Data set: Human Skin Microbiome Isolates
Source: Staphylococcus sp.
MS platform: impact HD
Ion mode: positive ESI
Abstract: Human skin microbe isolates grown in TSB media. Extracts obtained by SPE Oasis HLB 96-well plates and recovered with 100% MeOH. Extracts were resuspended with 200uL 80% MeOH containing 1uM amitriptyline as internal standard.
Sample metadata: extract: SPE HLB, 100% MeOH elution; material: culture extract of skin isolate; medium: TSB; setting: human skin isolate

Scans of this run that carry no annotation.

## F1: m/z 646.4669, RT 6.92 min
**s, over 33%** 646.4658
**m, 8 to 33%** 534.3368
**w, up to 8%** 644.4453 644.0167 643.4707 643.4332 545.4451 536.3346 535.3434 523.4707 517.3104 453.3860 194.9829 109.0737 97.0700 85.0714

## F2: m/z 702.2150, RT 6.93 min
**s, over 33%** 359.0187 355.0614 299.0498 284.9983 223.0470 194.9838
**m, 8 to 33%** 509.4553 430.0857 429.0815 372.0966 371.0941 361.0208 360.0202 357.0573 356.0624 341.0093 301.0476 300.0501 297.0684 285.9960 281.0382 266.9856 225.0266 224.0497 167.0355 149.0228
**w, up to 8%** 531.4333 510.4573 445.1146 373.0763 358.0550 303.0051 302.0540 286.9947 226.0249 73.0130

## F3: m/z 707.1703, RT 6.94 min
**s, over 33%** 707.1711
**m, 8 to 33%** 537.4860 194.9845
**w, up to 8%** 704.4688 703.4549 647.4664 646.4639 607.3923 538.4901 437.1946 431.0803 430.0877 429.0827 374.1003 373.0868 361.0136 360.0220 359.0240 358.0574 357.0576 356.0596 355.0611 301.0486 300.0498 299.2505 299.0484 286.9990 283.0362 225.0318 224.0445 223.0466 167.0340 137.1072 97.0708 95.0555 73.0146

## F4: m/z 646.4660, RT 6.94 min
**s, over 33%** 646.4653
**w, up to 8%** 644.4534 644.0112 643.5129 546.4573 545.4520 536.3627 535.3409 534.3373 523.4703 517.3165 422.2084 404.1992 194.9834

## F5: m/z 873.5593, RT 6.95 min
**s, over 33%** 873.5579
**w, up to 8%** 739.4640 703.4602 646.4700 645.3425 631.3259 194.9840

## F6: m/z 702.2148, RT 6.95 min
**s, over 33%** 194.9846
**m, 8 to 33%** 646.4647 510.4587 509.4557 429.0818 371.0949 360.0191 359.0198 357.0648 356.0627 355.0638 299.0513 284.9973 281.0380 225.0276 223.0459
**w, up to 8%** 699.5105 647.4627 531.4370 373.0818 372.0983 342.0046 341.0172 300.0514 298.0697 297.0705 286.9926 282.0410 266.9878 225.0510 224.0452 195.9844 184.0458 149.0215 95.0559

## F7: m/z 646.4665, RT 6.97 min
**s, over 33%** 646.4651
**m, 8 to 33%** 534.3366
**w, up to 8%** 643.4221 545.4504 536.3503 535.3373 524.4843 523.4677 518.3139 517.3176 422.2106 405.1947 284.8066 194.9834

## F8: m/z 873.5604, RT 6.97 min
**s, over 33%** 873.5596
**w, up to 8%** 646.4688 646.3506 645.3416 631.3450 371.1500 198.9532 194.9846

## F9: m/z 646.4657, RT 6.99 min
**s, over 33%** 646.4661
**m, 8 to 33%** 534.3379
**w, up to 8%** 643.4885 643.4284 545.4504 536.3519 535.3408 524.4719 523.4690 517.3128 453.3913 422.2133 404.1966 194.9834 123.0903 123.0188 120.9408

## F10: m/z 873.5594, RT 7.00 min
**s, over 33%** 873.5585
**w, up to 8%** 739.4651 646.4597 646.3613 645.3519 632.3407 631.3361 194.9822

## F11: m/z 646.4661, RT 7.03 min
**s, over 33%** 646.4666
**w, up to 8%** 644.4761 545.4550 536.3600 535.3409 534.3368 523.4686 517.3109 221.1141 194.9834 120.9373

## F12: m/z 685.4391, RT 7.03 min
**s, over 33%** 685.4371
**w, up to 8%** 683.6480 683.4453 510.4564 509.4538 500.1919 395.1581 369.2514 355.2421 311.2834 299.2500 211.1910 194.9914 127.0117 115.0586 97.0001
